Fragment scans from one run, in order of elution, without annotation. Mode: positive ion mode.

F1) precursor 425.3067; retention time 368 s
{"productMz": [422.3654, 386.2579, 382.1974, 340.3103, 307.0253, 301.1523, 290.0082, 289.9323, 289.0097, 221.0362, 205.0376, 159.0680, 149.0848],
 "y": [709, 838, 612, 773, 483, 870, 677, 838, 709, 999, 870, 838, 741]}

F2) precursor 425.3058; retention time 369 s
{"productMz": [369.3485, 352.0033, 327.2344, 317.1960, 307.0170, 289.0038, 272.2069, 224.0412, 191.0032, 189.0088, 183.0333, 154.9711],
 "y": [608, 413, 456, 456, 478, 999, 760, 413, 413, 543, 847, 434]}

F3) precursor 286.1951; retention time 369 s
{"productMz": [284.1768, 218.0804, 214.0891, 202.0976, 201.1954, 201.0838, 200.0577, 198.0884, 188.0730, 187.0612, 186.0564, 176.0677, 175.0642, 174.0548, 172.0733, 158.0650, 155.0583, 152.0649, 147.0839, 146.0585, 69.0714],
 "y": [91, 105, 91, 140, 70, 87, 178, 66, 182, 443, 999, 73, 639, 192, 112, 112, 73, 126, 171, 164, 94]}

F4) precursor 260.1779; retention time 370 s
{"productMz": [258.1457, 187.0597, 186.0585, 176.0677, 175.0642, 174.0606, 165.0562, 146.0653],
 "y": [137, 328, 185, 137, 999, 198, 151, 185]}

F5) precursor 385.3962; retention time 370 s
{"productMz": [353.2601, 352.3621, 326.3297, 325.3473, 324.3274, 235.0493, 200.2563, 181.1572, 163.1456, 159.1165, 125.1000, 107.0864],
 "y": [88, 103, 68, 62, 999, 73, 115, 97, 73, 71, 71, 115]}

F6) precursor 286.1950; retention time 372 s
{"productMz": [258.1444, 202.0917, 201.0782, 200.0812, 190.0796, 188.0735, 186.0585, 184.0731, 182.1068, 176.0679, 175.0649, 174.0557, 173.0867, 168.0754],
 "y": [51, 78, 122, 58, 55, 224, 999, 74, 46, 134, 579, 60, 48, 55]}

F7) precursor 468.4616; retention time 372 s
{"productMz": [466.3116, 448.2966, 369.3560, 368.9262, 368.3516, 368.0081, 329.3140, 328.3234, 313.3079, 312.2849, 311.2939, 310.2916, 296.1962, 128.1051, 102.0955],
 "y": [105, 129, 123, 63, 999, 48, 51, 162, 84, 87, 731, 63, 66, 75, 178]}

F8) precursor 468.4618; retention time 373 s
{"productMz": [466.3284, 369.3543, 368.3528, 366.3047, 329.3186, 328.3275, 323.0051, 312.3005, 311.2933, 229.1455, 175.1386, 172.1151, 151.8528, 102.0873, 100.0752, 85.0675, 81.0729],
 "y": [143, 341, 999, 63, 96, 184, 52, 138, 300, 63, 110, 55, 80, 88, 88, 74, 63]}

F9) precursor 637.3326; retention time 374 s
{"productMz": [612.4227, 583.2330, 582.2509, 581.2421, 562.8510, 526.1815, 525.1821, 471.1306, 469.1198, 394.0952, 393.0883, 340.2639, 337.0215, 296.1082, 291.0082, 286.1699, 265.1237, 260.9990, 260.1655, 239.0408, 193.0346, 175.1386],
 "y": [72, 155, 207, 999, 110, 171, 524, 72, 99, 179, 632, 88, 411, 116, 99, 149, 88, 83, 77, 69, 66, 97]}

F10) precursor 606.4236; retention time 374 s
{"productMz": [604.9061, 604.4672, 603.4448, 407.2046, 397.2466, 393.0654, 355.2516, 340.2169, 323.2826, 313.1948, 288.2421, 287.1826, 248.2458, 199.1484, 175.0374, 145.0656, 133.0869, 97.1071],
 "y": [400, 345, 363, 581, 491, 545, 363, 400, 418, 436, 345, 654, 527, 381, 581, 454, 999, 400]}

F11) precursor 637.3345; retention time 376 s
{"productMz": [606.4107, 583.2404, 582.2432, 581.2399, 527.1863, 526.1815, 525.1767, 469.1163, 394.0753, 393.0839, 387.0850, 357.1877, 338.0227, 337.0213, 295.1088, 260.9942, 239.0502, 227.0577, 189.1720, 163.0248, 161.1571, 147.1202],
 "y": [62, 59, 203, 999, 39, 96, 402, 85, 59, 338, 33, 35, 51, 670, 74, 35, 106, 37, 35, 33, 35, 184]}

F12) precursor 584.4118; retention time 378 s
{"productMz": [565.3810, 437.3380, 405.1361, 382.2477, 368.3528, 348.2343, 326.2204, 325.2081, 324.2203, 314.2123, 311.3024, 302.1379, 301.0863, 299.2201, 286.1929, 267.1929, 260.1756, 239.1641, 237.2235, 219.1641, 200.0938, 144.0846],
 "y": [999, 710, 342, 420, 605, 473, 368, 473, 408, 644, 342, 368, 394, 368, 420, 329, 355, 539, 552, 329, 500, 408]}

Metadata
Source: Pseudomonas aeruginosa
Instrument: microTOF LC
Preparation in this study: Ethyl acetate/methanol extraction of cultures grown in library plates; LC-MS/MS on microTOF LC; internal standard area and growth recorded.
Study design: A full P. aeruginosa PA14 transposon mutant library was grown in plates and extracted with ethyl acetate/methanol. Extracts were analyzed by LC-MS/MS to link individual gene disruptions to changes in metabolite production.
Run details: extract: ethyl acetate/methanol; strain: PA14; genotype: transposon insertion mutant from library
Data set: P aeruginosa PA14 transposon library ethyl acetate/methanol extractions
